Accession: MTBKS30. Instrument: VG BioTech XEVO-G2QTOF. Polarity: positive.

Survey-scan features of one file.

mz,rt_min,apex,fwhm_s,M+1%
674.228,6.27,4.7e2,2,-
186.959,6.28,3.6e2,1,-
130.966,6.29,4.1e2,3,-
600.287,6.29,4.2e2,1,-
471.277,6.29,3.8e2,1,27
186.956,6.30,4.8e2,11,-
600.296,6.30,5.8e2,1,-
451.250,6.30,4.6e2,2,-
423.289,6.30,8.5e2,3,-
441.298,6.30,3.4e2,2,-
453.265,6.31,3.9e2,2,30
566.150,6.32,5.2e2,1,-
424.293,6.32,3.3e2,1,-
1092.326,6.32,5.0e2,1,-
451.255,6.32,3.5e2,0,-
1071.413,6.33,7.5e2,1,-
549.174,6.33,3.9e2,2,-
303.571,6.33,6.3e2,1,-
303.568,6.33,8.0e2,3,-
1075.366,6.33,5.9e2,3,47
324.094,6.33,4.8e2,1,-
1072.406,6.33,3.4e2,3,39
304.566,6.34,4.8e2,2,-
1018.365,6.34,3.5e2,1,-
545.237,6.34,6.9e2,1,-
1017.375,6.34,3.2e2,2,-
1092.336,6.35,6.5e2,2,53
302.567,6.35,4.2e2,4,-
566.160,6.36,6.0e2,1,-
549.179,6.36,3.9e2,1,-
90.508,6.37,3.8e2,1,-
511.199,6.39,3.2e2,2,-
186.956,6.39,3.8e2,3,-
293.213,6.39,3.3e2,2,-
153.128,6.40,4.3e2,3,-
466.230,6.40,5.1e2,3,-
511.193,6.41,3.8e2,1,-
566.214,6.42,4.7e2,1,57
550.219,6.42,4.9e2,2,-
130.966,6.44,4.0e2,2,-
550.226,6.44,3.4e2,1,-
171.140,6.44,3.3e2,1,-
566.213,6.45,5.2e2,1,-
153.124,6.45,3.7e2,1,-
186.955,6.46,4.5e2,3,-
415.320,6.46,3.5e2,2,-
691.370,6.47,3.8e2,1,60
529.191,6.47,9.2e2,2,29
413.306,6.47,3.8e2,2,-
187.062,6.47,3.5e2,2,-
1137.539,6.48,7.9e2,1,-
529.184,6.48,7.9e2,1,34
589.213,6.48,7.0e2,4,24
597.229,6.48,6.1e2,3,56
429.300,6.48,5.0e2,1,-
517.223,6.48,4.1e2,2,-
425.309,6.48,3.9e2,1,-
425.300,6.48,4.0e2,1,-
517.232,6.48,3.7e2,4,-
443.315,6.48,4.6e2,2,-
537.239,6.48,3.8e2,2,-
127.039,6.48,3.3e2,1,-
609.367,6.48,8.9e2,1,-
531.198,6.48,3.2e2,1,-
597.742,6.48,4.0e2,1,-
709.356,6.48,4.0e2,1,-
448.303,6.49,4.5e2,1,-
555.250,6.49,4.8e2,2,-
205.069,6.49,3.8e2,1,-
691.373,6.49,5.5e2,1,39
1137.515,6.49,5.4e2,2,-
709.389,6.50,7.8e2,1,-
609.357,6.50,5.2e2,1,37
618.309,6.50,6.0e2,2,-
597.238,6.50,4.7e2,1,-
1138.526,6.50,4.1e2,3,-
609.377,6.50,3.4e2,1,-
413.301,6.50,3.8e2,1,-
169.978,6.50,3.5e2,6,-
709.372,6.51,5.9e2,1,-
536.242,6.51,4.0e2,1,-
130.967,6.51,3.4e2,2,-
529.196,6.52,4.3e2,2,-
565.213,6.52,3.8e2,1,21
553.237,6.54,7.1e2,2,-
611.372,6.54,5.0e2,1,-
431.317,6.54,3.7e2,2,-
553.254,6.54,6.6e2,1,-
130.964,6.54,3.6e2,1,-
565.210,6.55,4.0e2,1,-
577.224,6.55,3.4e2,1,-
130.967,6.56,3.8e2,4,-
153.129,6.56,4.1e2,0,-
184.982,6.56,3.2e2,1,-
556.250,6.60,3.3e2,0,-
556.258,6.61,3.6e2,1,-
1021.380,6.61,6.9e2,1,-
475.177,6.61,4.3e2,2,-
324.085,6.61,4.3e2,1,-
551.161,6.62,7.1e2,2,-
451.207,6.62,5.3e2,1,-
1022.388,6.62,5.3e2,1,-
550.156,6.63,5.6e2,2,-
450.197,6.63,4.3e2,1,-
333.086,6.63,4.2e2,3,-
316.101,6.63,7.2e2,2,-
325.593,6.63,4.5e2,3,-
304.576,6.63,4.4e2,3,-
326.087,6.63,7.6e2,3,41
475.172,6.63,5.7e2,1,-
551.180,6.63,4.3e2,2,-
836.435,6.63,3.9e2,1,-
509.179,6.64,5.5e2,4,-
1022.402,6.64,4.8e2,1,-
556.251,6.64,4.2e2,2,-
558.271,6.64,3.3e2,2,-
303.577,6.64,4.1e2,3,-
935.483,6.64,4.0e2,2,-
325.587,6.64,3.8e2,2,-
449.326,6.64,7.5e2,3,-
550.150,6.64,5.8e2,1,-
112.019,6.64,5.7e2,1,-
1022.382,6.64,3.3e2,1,49
449.331,6.64,6.3e2,1,-
551.152,6.64,4.7e2,1,-
475.183,6.64,3.7e2,1,-
551.164,6.65,5.5e2,1,-
529.225,6.65,7.4e2,2,-
529.202,6.65,6.1e2,2,-
550.157,6.65,3.6e2,2,-
529.194,6.65,4.0e2,2,-
303.572,6.66,3.9e2,1,-
326.092,6.66,5.6e2,1,-
536.249,6.66,3.2e2,2,-
333.080,6.66,3.6e2,1,-
447.310,6.66,3.5e2,2,-
186.955,6.67,3.8e2,2,-
139.988,6.68,3.5e2,2,-
111.521,6.69,3.2e2,1,-
184.986,6.71,4.8e2,2,-
1139.522,6.71,6.0e2,1,-
597.741,6.71,4.3e2,3,-
205.071,6.72,9.1e2,3,-
367.124,6.72,4.9e2,3,-
130.967,6.72,3.6e2,1,-
581.260,6.72,3.6e2,1,51
184.984,6.72,3.5e2,2,-
187.060,6.72,8.7e2,3,11
589.251,6.72,7.1e2,1,43
127.039,6.73,5.2e2,3,-
599.742,6.73,5.1e2,4,-
1141.557,6.73,4.8e2,2,-
977.481,6.73,3.9e2,1,-
529.172,6.73,3.6e2,2,-
612.394,6.73,5.3e2,1,-
589.241,6.73,4.1e2,1,-
1140.523,6.73,3.6e2,1,-
612.381,6.74,7.1e2,5,20
589.260,6.74,4.9e2,2,79
432.319,6.74,4.1e2,2,-
495.199,6.74,4.0e2,4,-
186.956,6.74,3.9e2,4,-
597.241,6.74,6.9e2,3,-
495.206,6.74,4.8e2,3,39
589.252,6.75,3.8e2,2,-
184.986,6.75,3.7e2,3,-
503.213,6.78,4.6e2,3,-
449.323,6.79,5.3e2,1,-
509.183,6.79,5.2e2,3,-
130.967,6.82,3.6e2,3,-
510.186,6.82,5.4e2,1,-
520.210,6.83,5.3e2,1,-
614.256,6.84,3.4e2,1,-
393.242,6.84,5.0e2,3,-
607.169,6.85,5.2e2,1,-
608.163,6.85,3.8e2,1,-
421.238,6.85,6.6e2,2,-
139.989,6.85,3.5e2,1,-
186.957,6.85,3.3e2,3,-
193.159,6.85,3.7e2,2,-
566.213,6.86,5.1e2,3,-
587.247,6.86,3.4e2,1,-
607.171,6.87,3.9e2,1,-
421.238,6.87,5.3e2,1,-
614.265,6.87,3.5e2,1,-
211.171,6.88,4.6e2,1,-
211.169,6.90,6.1e2,2,18
519.199,6.90,3.5e2,1,-
519.211,6.90,3.4e2,1,-
175.148,6.91,4.1e2,4,-
509.176,6.91,4.6e2,1,-
630.276,6.91,3.3e2,1,-
182.985,6.91,3.5e2,0,-
181.122,6.91,4.4e2,1,-
535.211,6.91,3.5e2,1,-
671.338,6.92,3.3e2,2,-
535.219,6.92,6.4e2,1,20
130.966,6.92,4.1e2,1,-
449.327,6.93,4.9e2,1,-
193.159,6.94,4.6e2,3,-
535.217,6.94,6.0e2,1,-
211.171,6.94,4.9e2,2,-
229.197,6.94,3.3e2,1,-
184.983,6.97,3.5e2,2,-
228.197,6.97,8.0e2,1,24
211.168,6.98,3.2e2,1,-
111.522,6.98,3.4e2,1,-
534.229,6.99,6.2e2,1,46
223.064,7.00,3.2e2,1,-
279.090,7.01,5.3e2,2,-
171.147,7.02,3.2e2,1,-
441.300,7.02,4.6e2,1,21
405.279,7.03,8.8e2,3,29
324.215,7.04,5.8e2,1,-
521.258,7.05,8.4e2,2,-
539.249,7.05,4.0e2,1,-
130.967,7.05,3.3e2,3,-
423.288,7.06,9.0e2,3,-
521.251,7.07,5.9e2,1,-
184.985,7.07,4.7e2,1,-
405.271,7.07,5.7e2,1,-
516.332,7.08,4.9e2,1,-
539.270,7.08,8.3e2,1,-
472.279,7.08,4.4e2,1,-
111.519,7.08,3.3e2,1,-
488.304,7.09,4.8e2,2,-
214.090,7.09,4.7e2,3,-
521.247,7.09,5.7e2,1,-
139.986,7.10,3.9e2,1,-
521.255,7.10,3.4e2,1,-
449.325,7.10,4.0e2,3,-
186.954,7.11,4.1e2,1,-
449.319,7.11,4.7e2,1,-
184.986,7.13,4.8e2,2,-
130.965,7.16,3.2e2,2,-
529.193,7.17,3.6e2,2,-
90.505,7.18,3.9e2,2,-
186.957,7.19,4.1e2,2,-
111.520,7.19,3.5e2,3,-
184.984,7.22,4.6e2,1,-
195.994,7.22,3.3e2,1,-
467.248,7.22,3.3e2,1,-
90.506,7.24,4.2e2,1,-
139.988,7.25,4.4e2,2,-
467.240,7.25,3.9e2,2,-
111.521,7.25,3.3e2,2,-
110.020,7.25,6.0e2,5,-
184.983,7.26,3.8e2,1,22
167.143,7.27,3.3e2,3,-
204.138,7.30,3.7e2,2,-
111.520,7.31,3.8e2,1,-
253.213,7.31,3.2e2,2,-
184.987,7.31,4.7e2,3,-
153.130,7.32,3.2e2,1,-
228.268,7.33,3.3e2,2,-
90.506,7.34,4.3e2,1,-
184.985,7.35,4.8e2,1,-
128.951,7.36,3.2e2,1,-
111.520,7.37,3.6e2,2,-
110.019,7.37,7.5e2,1,-
188.957,7.38,3.5e2,1,-
184.985,7.41,4.2e2,3,-
153.130,7.43,3.2e2,1,-
111.520,7.45,3.8e2,3,-
178.057,7.46,5.4e2,2,-
184.988,7.46,3.7e2,1,-
153.127,7.46,3.8e2,1,-
150.025,7.47,4.6e2,1,-
245.077,7.47,3.7e2,2,-
163.039,7.47,3.5e2,3,-
505.199,7.47,4.5e2,2,-
512.309,7.47,3.2e2,1,-
178.059,7.48,3.2e2,2,-
139.988,7.48,5.4e2,1,-
484.272,7.49,3.3e2,3,-
512.300,7.49,3.3e2,3,-
184.984,7.49,4.8e2,2,-
184.985,7.50,4.2e2,2,-
512.292,7.50,3.3e2,1,-
450.233,7.50,5.9e2,1,-
111.524,7.53,3.3e2,1,-
90.506,7.54,4.2e2,1,-
184.987,7.54,4.3e2,1,-
316.287,7.54,4.0e2,1,-
316.282,7.55,3.9e2,2,-
110.019,7.56,5.1e2,5,-
90.506,7.60,3.8e2,1,-
184.990,7.61,4.7e2,1,-
184.985,7.65,6.6e2,6,-
139.988,7.65,4.9e2,2,-
113.016,7.67,3.2e2,2,-
111.521,7.67,4.0e2,2,-
512.190,7.68,4.5e2,1,-
139.988,7.69,4.2e2,2,-
552.222,7.70,3.2e2,1,-
184.984,7.70,5.2e2,1,-
514.212,7.70,3.2e2,1,-
345.601,7.71,3.4e2,1,-
529.225,7.71,3.7e2,1,-
514.202,7.72,4.0e2,2,-
308.114,7.72,5.5e2,1,-
305.571,7.72,3.2e2,1,-
172.170,7.72,6.4e2,3,-
528.223,7.72,9.0e2,3,-
304.574,7.72,7.6e2,2,28
552.224,7.72,7.3e2,1,-
494.186,7.72,4.9e2,2,-
303.572,7.72,3.2e2,2,-
316.099,7.73,6.2e2,1,-
324.087,7.73,5.5e2,4,-
1022.396,7.74,6.2e2,1,-
184.985,7.74,6.2e2,3,-
550.155,7.74,3.7e2,2,-
316.103,7.74,6.6e2,2,-
552.221,7.74,4.6e2,1,-
304.571,7.75,8.3e2,2,27
90.506,7.75,3.4e2,1,-
326.079,7.75,3.9e2,1,-
304.574,7.76,3.7e2,1,61
110.019,7.76,5.2e2,1,-
90.504,7.76,4.0e2,1,-
493.196,7.76,3.8e2,1,45
251.202,7.77,3.8e2,2,-
139.986,7.77,3.6e2,1,-
110.022,7.79,3.3e2,1,-
90.506,7.79,4.7e2,2,-
325.083,7.79,4.2e2,2,-
110.020,7.82,5.2e2,3,-
465.233,7.82,3.7e2,2,35
184.984,7.82,8.0e2,2,-
184.987,7.83,4.5e2,1,-
511.187,7.85,4.1e2,1,-
111.521,7.85,3.3e2,3,-
318.302,7.87,5.4e2,4,-
184.985,7.88,5.9e2,3,-
184.986,7.90,5.8e2,3,-
90.505,7.90,4.2e2,1,-
111.521,7.91,4.6e2,1,-
110.020,7.92,6.0e2,1,-
281.248,7.94,3.3e2,2,-
90.502,7.94,3.7e2,1,-
251.201,8.00,3.6e2,1,-
281.246,8.01,3.8e2,3,-
139.987,8.03,5.1e2,4,-
90.506,8.05,4.8e2,1,-
111.521,8.05,4.6e2,3,-
184.986,8.06,6.5e2,9,-
184.985,8.08,6.7e2,1,-
281.248,8.09,4.0e2,3,-
158.963,8.10,4.7e2,1,-
129.127,8.10,4.6e2,3,18
112.519,8.11,3.4e2,2,-
90.506,8.16,4.2e2,2,-
184.985,8.16,7.4e2,8,-
281.249,8.16,3.3e2,1,-
90.506,8.19,3.9e2,1,-
281.247,8.21,3.6e2,2,-
158.958,8.25,3.7e2,3,-
113.016,8.29,3.5e2,2,-
141.984,8.29,3.5e2,2,-
111.521,8.31,5.3e2,4,-
186.982,8.31,3.6e2,4,-
111.117,8.31,5.1e2,2,-
112.518,8.31,3.2e2,4,-
279.230,8.33,3.6e2,4,-
158.961,8.34,5.8e2,8,-
184.985,8.34,7.5e2,6,-
90.506,8.34,5.3e2,4,-
139.985,8.36,4.4e2,1,-
281.246,8.41,3.2e2,2,26
279.232,8.41,4.2e2,2,-
112.519,8.41,3.4e2,1,-
158.963,8.45,4.3e2,0,-
279.231,8.45,5.4e2,4,-
111.521,8.46,4.9e2,1,-
281.245,8.48,3.2e2,1,-
111.520,8.49,5.0e2,1,-
279.236,8.49,3.4e2,2,-
281.247,8.49,3.5e2,1,-
158.961,8.49,5.1e2,7,-
279.229,8.50,3.3e2,1,-
223.987,8.51,3.7e2,1,-
90.509,8.52,3.9e2,1,-
111.522,8.54,6.0e2,1,-
279.231,8.55,4.6e2,3,-
158.959,8.55,3.5e2,1,-
184.983,8.56,7.7e2,1,-
281.247,8.56,3.7e2,1,19
110.020,8.57,4.5e2,5,-
112.520,8.58,3.5e2,1,-
297.242,8.58,4.2e2,1,32
279.235,8.58,3.6e2,2,-
156.989,8.60,3.5e2,1,-
186.982,8.60,3.6e2,2,-
184.989,8.60,5.3e2,1,-
281.245,8.61,3.4e2,2,-
279.234,8.62,4.2e2,1,-
158.961,8.63,4.6e2,7,-
467.242,8.63,4.0e2,2,-
421.239,8.64,4.2e2,3,-
